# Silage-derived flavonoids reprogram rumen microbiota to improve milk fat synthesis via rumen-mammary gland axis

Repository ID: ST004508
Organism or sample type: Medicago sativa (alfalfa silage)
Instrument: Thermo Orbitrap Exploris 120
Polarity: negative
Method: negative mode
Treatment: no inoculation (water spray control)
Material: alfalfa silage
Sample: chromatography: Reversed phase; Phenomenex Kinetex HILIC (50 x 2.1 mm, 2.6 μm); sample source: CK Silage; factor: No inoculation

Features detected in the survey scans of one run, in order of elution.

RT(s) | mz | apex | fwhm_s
165 | 269.102 | 3.9e6 | 3
165 | 289.164 | 3.6e6 | 20
165 | 277.155 | 2.3e6 | 3
165 | 361.139 | 2.3e6 | 5
165 | 442.161 | 1.2e6 | 4
165 | 323.124 | 1.1e6 | 3
165 | 293.098 | 1.0e6 | 6
165 | 511.110 | 1.0e6 | 4
165 | 461.213 | 6.9e6 | 4
165 | 222.076 | 3.8e6 | 4
165 | 199.097 | 3.1e6 | 7
165 | 526.181 | 2.1e6 | 4
165 | 168.102 | 2.0e6 | 7
165 | 249.076 | 1.9e6 | 3
165 | 363.107 | 1.5e6 | 4
165 | 614.207 | 1.5e6 | 3
165 | 329.068 | 1.2e6 | 3
165 | 252.085 | 1.1e6 | 10
165 | 278.106 | 1.0e6 | 6
165 | 551.248 | 4.8e6 | 2
165 | 261.133 | 3.2e6 | 5
165 | 597.217 | 2.3e6 | 3
165 | 330.027 | 1.9e6 | 7
165 | 435.164 | 1.4e6 | 3
165 | 584.160 | 1.3e6 | 3
165 | 547.165 | 1.2e6 | 11
165 | 405.130 | 1.2e6 | 5
165 | 495.185 | 1.1e6 | 3
165 | 375.119 | 1.1e6 | 6
165 | 337.055 | 1.1e6 | 4
165 | 165.019 | 9.6e5 | 16
165 | 347.123 | 9.4e5 | 6
165 | 238.071 | 9.3e5 | 4
166 | 338.159 | 2.5e6 | 3
166 | 506.213 | 1.7e6 | 3
166 | 89.026 | 1.2e6 | 2
166 | 365.144 | 2.5e6 | 5
166 | 703.259 | 1.3e6 | 3
166 | 601.227 | 1.2e6 | 3
167 | 396.165 | 2.6e6 | 3
167 | 287.160 | 1.8e6 | 4
167 | 478.153 | 1.4e6 | 5
167 | 528.197 | 1.0e6 | 6
167 | 468.149 | 9.9e5 | 5
167 | 173.081 | 2.9e6 | 14
167 | 203.092 | 2.2e6 | 5
167 | 488.118 | 2.1e6 | 7
167 | 665.244 | 2.0e6 | 5
167 | 685.305 | 1.9e6 | 4
167 | 279.052 | 1.8e6 | 12
167 | 269.066 | 1.3e6 | 5
167 | 441.165 | 1.2e6 | 3
167 | 492.132 | 1.1e6 | 4
167 | 242.102 | 9.7e5 | 5
167 | 490.170 | 9.4e5 | 4
167 | 739.206 | 9.3e5 | 4
167 | 301.164 | 7.0e6 | 4
167 | 247.154 | 4.8e6 | 4
167 | 405.190 | 3.7e6 | 3
167 | 551.175 | 1.9e6 | 5
167 | 407.145 | 1.7e6 | 10
167 | 717.238 | 1.5e6 | 4
167 | 539.165 | 1.4e6 | 2
167 | 257.102 | 1.4e6 | 5
167 | 311.139 | 1.2e6 | 3
167 | 527.204 | 1.2e6 | 5
168 | 353.099 | 5.7e6 | 4
168 | 396.029 | 4.6e6 | 4
168 | 473.129 | 4.2e6 | 4
168 | 265.071 | 3.7e6 | 5
168 | 339.103 | 3.7e6 | 4
168 | 195.102 | 3.0e6 | 4
168 | 262.071 | 2.7e6 | 4
168 | 338.171 | 2.1e6 | 4
168 | 461.107 | 1.8e6 | 3
168 | 235.060 | 1.5e6 | 3
168 | 663.211 | 9.7e5 | 4
168 | 338.107 | 9.1e5 | 4
168 | 119.050 | 6.5e6 | 4
168 | 72.993 | 1.5e6 | 6
168 | 367.102 | 1.2e6 | 7
168 | 407.206 | 1.0e6 | 3
168 | 203.128 | 5.5e6 | 3
168 | 217.107 | 4.6e6 | 3
168 | 553.154 | 2.5e6 | 3
168 | 306.137 | 2.3e6 | 3
168 | 339.125 | 2.3e6 | 3
168 | 378.157 | 2.1e6 | 4
168 | 247.058 | 2.0e6 | 7
168 | 835.264 | 1.9e6 | 6
168 | 280.082 | 1.8e6 | 8
168 | 279.008 | 1.4e6 | 5
168 | 579.133 | 1.0e6 | 3
168 | 559.182 | 1.0e6 | 3
169 | 227.092 | 2.7e6 | 5
169 | 311.076 | 2.5e6 | 12
169 | 311.113 | 2.4e6 | 3
169 | 801.185 | 1.2e6 | 3
169 | 341.086 | 5.7e6 | 10
169 | 413.108 | 3.4e6 | 5
169 | 259.118 | 2.2e6 | 5
169 | 425.084 | 1.8e6 | 5
169 | 189.112 | 1.3e6 | 5
169 | 605.243 | 1.2e6 | 8
169 | 372.143 | 1.1e6 | 3
169 | 133.014 | 1.1e6 | 12
169 | 296.113 | 1.0e6 | 5
169 | 327.107 | 9.7e5 | 6
170 | 443.118 | 6.1e6 | 5
170 | 243.159 | 1.4e6 | 3
170 | 237.052 | 1.2e6 | 4
170 | 151.039 | 3.3e6 | 3
170 | 609.144 | 1.5e6 | 4
170 | 285.170 | 1.4e6 | 3
170 | 347.039 | 7.4e6 | 3
170 | 317.029 | 3.9e6 | 3
170 | 585.086 | 2.2e6 | 3
170 | 555.076 | 1.6e6 | 3
170 | 477.175 | 9.9e5 | 3
170 | 989.180 | 9.6e5 | 3
171 | 115.003 | 5.5e6 | 6
171 | 509.092 | 5.1e6 | 3
171 | 368.170 | 5.0e6 | 4
171 | 279.123 | 4.7e6 | 3
171 | 273.087 | 4.5e6 | 5
171 | 171.066 | 3.2e6 | 4
171 | 181.050 | 2.8e6 | 3
171 | 653.206 | 2.5e6 | 6
171 | 377.134 | 1.7e6 | 4
171 | 865.274 | 1.5e6 | 7
171 | 193.991 | 1.5e6 | 5
171 | 434.195 | 1.2e6 | 4
171 | 615.180 | 1.1e6 | 3
171 | 179.071 | 9.9e5 | 5
171 | 127.076 | 9.8e5 | 5
171 | 497.069 | 9.7e5 | 3
171 | 263.149 | 5.0e6 | 5
171 | 233.102 | 3.7e6 | 5
171 | 71.014 | 2.3e6 | 6
171 | 685.139 | 2.3e6 | 3
171 | 137.060 | 1.9e6 | 3
171 | 393.129 | 1.9e6 | 8
171 | 307.065 | 1.9e6 | 5
171 | 409.196 | 1.8e6 | 3
171 | 333.108 | 1.6e6 | 6
171 | 184.097 | 1.2e6 | 8
171 | 390.151 | 1.2e6 | 6
171 | 609.180 | 1.1e6 | 8
171 | 453.137 | 9.9e5 | 4
171 | 350.126 | 9.7e5 | 3
171 | 452.133 | 9.6e5 | 3
171 | 377.049 | 9.6e5 | 4
171 | 336.147 | 9.5e5 | 3
171 | 462.135 | 9.5e5 | 3
171 | 165.074 | 9.1e5 | 6
172 | 348.147 | 5.6e6 | 4
172 | 445.206 | 4.4e6 | 3
172 | 387.106 | 4.0e6 | 4
172 | 623.232 | 3.3e6 | 3
172 | 551.248 | 3.1e6 | 2
172 | 502.133 | 2.5e6 | 3
172 | 697.232 | 2.4e6 | 4
172 | 421.163 | 2.3e6 | 2
172 | 507.148 | 1.7e6 | 4
172 | 791.237 | 1.7e6 | 3
172 | 317.114 | 1.3e6 | 4
172 | 543.159 | 1.3e6 | 3
172 | 807.232 | 1.1e6 | 4
172 | 515.164 | 1.1e6 | 4
172 | 277.164 | 1.0e6 | 6
172 | 650.281 | 9.8e5 | 3
172 | 523.238 | 9.6e5 | 3
172 | 297.097 | 3.8e6 | 3
172 | 340.078 | 2.7e6 | 3
172 | 588.301 | 2.7e6 | 3
172 | 681.165 | 2.2e6 | 4
172 | 484.253 | 2.0e6 | 3
172 | 359.134 | 1.1e6 | 3
172 | 513.175 | 1.1e6 | 5
172 | 261.043 | 1.0e6 | 4
172 | 463.160 | 1.0e6 | 4
172 | 251.055 | 5.1e6 | 5
172 | 467.202 | 3.7e6 | 4
172 | 277.128 | 2.2e6 | 3
172 | 737.191 | 1.9e6 | 3
172 | 529.183 | 1.6e6 | 3
172 | 480.186 | 1.6e6 | 4
172 | 302.032 | 1.4e6 | 5
172 | 451.158 | 1.4e6 | 2
172 | 238.084 | 1.3e6 | 4
172 | 417.153 | 1.3e6 | 4
172 | 433.112 | 1.2e6 | 4
172 | 454.170 | 1.2e6 | 3
172 | 224.055 | 9.9e5 | 4
172 | 421.043 | 9.8e5 | 6
172 | 265.103 | 9.2e5 | 4
173 | 209.045 | 7.4e6 | 4
173 | 184.076 | 1.5e6 | 4
173 | 579.207 | 1.5e6 | 3
173 | 453.045 | 1.5e6 | 5
173 | 289.001 | 1.3e6 | 4
173 | 389.195 | 1.3e6 | 3
173 | 245.138 | 5.8e6 | 4
173 | 186.113 | 2.3e6 | 3
173 | 436.081 | 2.3e6 | 3
173 | 340.061 | 2.1e6 | 4
173 | 521.165 | 2.1e6 | 7
173 | 541.206 | 1.7e6 | 3
173 | 292.082 | 1.5e6 | 4
173 | 203.105 | 1.4e6 | 5
173 | 542.211 | 1.3e6 | 3
173 | 309.060 | 1.1e6 | 6
173 | 393.116 | 9.8e5 | 2
173 | 314.113 | 7.7e6 | 4
173 | 445.112 | 5.7e6 | 3
173 | 421.148 | 4.2e6 | 2
173 | 355.102 | 4.1e6 | 4
173 | 419.133 | 3.4e6 | 4
173 | 361.127 | 2.6e6 | 2
173 | 215.128 | 2.3e6 | 6
173 | 639.153 | 1.8e6 | 4
173 | 327.122 | 1.8e6 | 3
173 | 274.128 | 1.6e6 | 8
173 | 681.128 | 1.6e6 | 4
173 | 561.253 | 1.3e6 | 4
173 | 578.259 | 1.1e6 | 2
173 | 183.065 | 1.1e6 | 3
173 | 478.181 | 1.1e6 | 3
174 | 799.379 | 2.7e6 | 3
174 | 627.228 | 2.6e6 | 3
174 | 294.097 | 1.9e6 | 6
174 | 214.108 | 1.6e6 | 6
174 | 275.149 | 1.5e6 | 4
174 | 277.069 | 1.1e6 | 5
174 | 435.201 | 1.0e6 | 2
174 | 247.154 | 4.3e6 | 4
174 | 419.206 | 3.8e6 | 3
174 | 317.102 | 3.7e6 | 3
174 | 136.053 | 3.1e6 | 3
174 | 340.138 | 2.6e6 | 3
174 | 763.280 | 1.8e6 | 2
174 | 231.042 | 1.4e6 | 3
174 | 465.102 | 1.0e6 | 2
174 | 177.055 | 9.4e5 | 4
174 | 350.163 | 7.5e6 | 6
174 | 325.092 | 5.6e6 | 5
174 | 389.143 | 2.8e6 | 5
174 | 411.119 | 2.0e6 | 3
174 | 413.120 | 1.8e6 | 3
174 | 327.155 | 1.7e6 | 4
174 | 355.079 | 1.5e6 | 3
174 | 540.196 | 1.1e6 | 3
174 | 362.120 | 1.1e6 | 2
175 | 479.081 | 6.3e6 | 5
175 | 417.117 | 2.1e6 | 3
175 | 191.034 | 1.6e6 | 3
175 | 341.101 | 1.4e6 | 3
175 | 592.237 | 1.3e6 | 3
175 | 237.076 | 1.1e6 | 2
175 | 695.254 | 6.6e6 | 3
175 | 139.030 | 2.4e6 | 6
175 | 358.197 | 1.0e6 | 6
176 | 233.138 | 5.4e6 | 4
176 | 669.200 | 3.1e6 | 4
176 | 244.118 | 2.4e6 | 5
176 | 213.112 | 2.4e6 | 3
176 | 359.123 | 1.6e6 | 3
176 | 555.185 | 1.6e6 | 4
176 | 555.279 | 1.3e6 | 3
176 | 763.207 | 1.1e6 | 4
176 | 302.123 | 1.1e6 | 5
176 | 723.227 | 1.0e6 | 2
176 | 431.157 | 9.9e5 | 11
176 | 325.056 | 9.5e5 | 5
176 | 527.154 | 6.3e6 | 3
176 | 425.099 | 5.9e6 | 3
176 | 343.117 | 5.2e6 | 3
176 | 567.134 | 4.9e6 | 4
176 | 325.106 | 2.3e6 | 3
176 | 707.180 | 1.6e6 | 3
176 | 527.129 | 1.6e6 | 6
176 | 554.175 | 1.4e6 | 6
176 | 492.198 | 1.3e6 | 3
176 | 510.186 | 1.3e6 | 4
176 | 452.118 | 1.2e6 | 3
176 | 477.269 | 1.1e6 | 2
176 | 607.165 | 1.0e6 | 4
176 | 345.132 | 9.8e5 | 6
176 | 651.118 | 9.6e5 | 3
176 | 313.107 | 6.1e6 | 3
176 | 137.033 | 4.4e6 | 6
176 | 679.213 | 4.2e6 | 3
176 | 241.107 | 2.2e6 | 4
176 | 779.252 | 1.7e6 | 3
176 | 479.153 | 1.4e6 | 3
176 | 433.170 | 1.4e6 | 4
176 | 236.949 | 1.4e6 | 5
176 | 301.107 | 1.1e6 | 4
176 | 691.236 | 1.0e6 | 3
177 | 667.149 | 1.4e6 | 3
177 | 739.257 | 1.3e6 | 4
177 | 403.159 | 1.2e6 | 4
177 | 863.258 | 9.6e5 | 4
177 | 711.165 | 5.9e6 | 3
177 | 307.084 | 4.6e6 | 5
177 | 337.092 | 4.5e6 | 8
177 | 377.159 | 3.8e6 | 4
177 | 601.228 | 2.8e6 | 5
177 | 371.217 | 2.5e6 | 4
177 | 378.159 | 2.0e6 | 3
177 | 359.111 | 1.9e6 | 4
177 | 305.159 | 1.5e6 | 8
177 | 696.158 | 1.3e6 | 4
177 | 688.162 | 1.1e6 | 4
177 | 403.101 | 9.7e5 | 5
177 | 218.081 | 9.3e5 | 5
177 | 505.182 | 9.1e5 | 3
177 | 615.207 | 3.1e6 | 6
177 | 626.222 | 2.5e6 | 3
177 | 365.181 | 1.4e6 | 3
177 | 935.278 | 1.3e6 | 5
177 | 230.139 | 1.3e6 | 4
178 | 687.276 | 4.6e6 | 3
178 | 1033.709 | 3.7e6 | 3
178 | 137.035 | 3.4e6 | 6
178 | 535.219 | 2.2e6 | 3
178 | 681.233 | 2.0e6 | 5
178 | 364.142 | 1.1e6 | 5
178 | 435.165 | 1.1e6 | 2
178 | 449.095 | 1.1e6 | 4
178 | 541.164 | 1.0e6 | 7
178 | 247.118 | 4.3e6 | 5
178 | 677.244 | 3.1e6 | 4
178 | 461.107 | 2.9e6 | 3
178 | 639.118 | 2.6e6 | 5
178 | 634.286 | 2.3e6 | 3
178 | 415.102 | 2.2e6 | 3
178 | 373.127 | 2.0e6 | 4
178 | 307.103 | 1.7e6 | 7
178 | 507.197 | 1.5e6 | 3
178 | 347.123 | 1.1e6 | 2
178 | 299.087 | 1.0e6 | 3
179 | 537.123 | 4.4e6 | 5
179 | 1018.202 | 3.8e6 | 3
179 | 359.148 | 3.4e6 | 3
179 | 374.122 | 3.4e6 | 3
179 | 195.029 | 3.1e6 | 3
179 | 681.165 | 2.8e6 | 4
179 | 379.065 | 2.7e6 | 3
179 | 288.144 | 2.3e6 | 4
179 | 427.113 | 2.3e6 | 5
179 | 677.181 | 1.3e6 | 3
179 | 628.237 | 1.3e6 | 3
179 | 454.206 | 1.1e6 | 2
179 | 248.092 | 9.6e5 | 4
179 | 264.126 | 4.9e6 | 3
179 | 340.078 | 3.9e6 | 5
179 | 336.017 | 2.4e6 | 4
179 | 281.069 | 2.3e6 | 10
179 | 554.215 | 1.6e6 | 3
179 | 493.115 | 1.5e6 | 4
179 | 891.315 | 1.0e6 | 3
179 | 501.227 | 9.9e5 | 2
179 | 373.091 | 9.8e5 | 9
179 | 610.227 | 9.7e5 | 1
179 | 396.105 | 9.4e5 | 3
179 | 387.107 | 7.6e6 | 3
179 | 596.190 | 7.4e6 | 5
179 | 357.096 | 4.9e6 | 5
179 | 389.007 | 3.8e6 | 6
179 | 1003.698 | 3.5e6 | 5
179 | 595.166 | 2.4e6 | 4
179 | 305.077 | 2.1e6 | 5
179 | 318.137 | 1.5e6 | 3
179 | 205.122 | 1.2e6 | 3
179 | 225.039 | 1.2e6 | 3
179 | 467.060 | 1.1e6 | 3
179 | 361.127 | 1.1e6 | 3
179 | 299.055 | 1.1e6 | 4
179 | 237.089 | 1.1e6 | 4
179 | 663.219 | 1.0e6 | 4
179 | 601.154 | 1.0e6 | 3
179 | 385.185 | 9.7e5 | 3
179 | 177.055 | 9.3e5 | 3
179 | 139.076 | 9.2e5 | 2
180 | 299.160 | 5.0e6 | 4
180 | 569.203 | 3.5e6 | 3
180 | 527.284 | 2.0e6 | 2
180 | 288.181 | 2.0e6 | 3
180 | 487.169 | 2.0e6 | 3
180 | 242.103 | 1.9e6 | 3
180 | 201.103 | 1.9e6 | 6
180 | 239.055 | 1.3e6 | 4
180 | 209.081 | 1.3e6 | 4
180 | 543.123 | 1.2e6 | 6
180 | 495.315 | 1.1e6 | 3
180 | 179.107 | 1.0e6 | 2
180 | 537.243 | 7.5e6 | 3
180 | 565.156 | 7.2e6 | 5
180 | 361.055 | 4.2e6 | 3
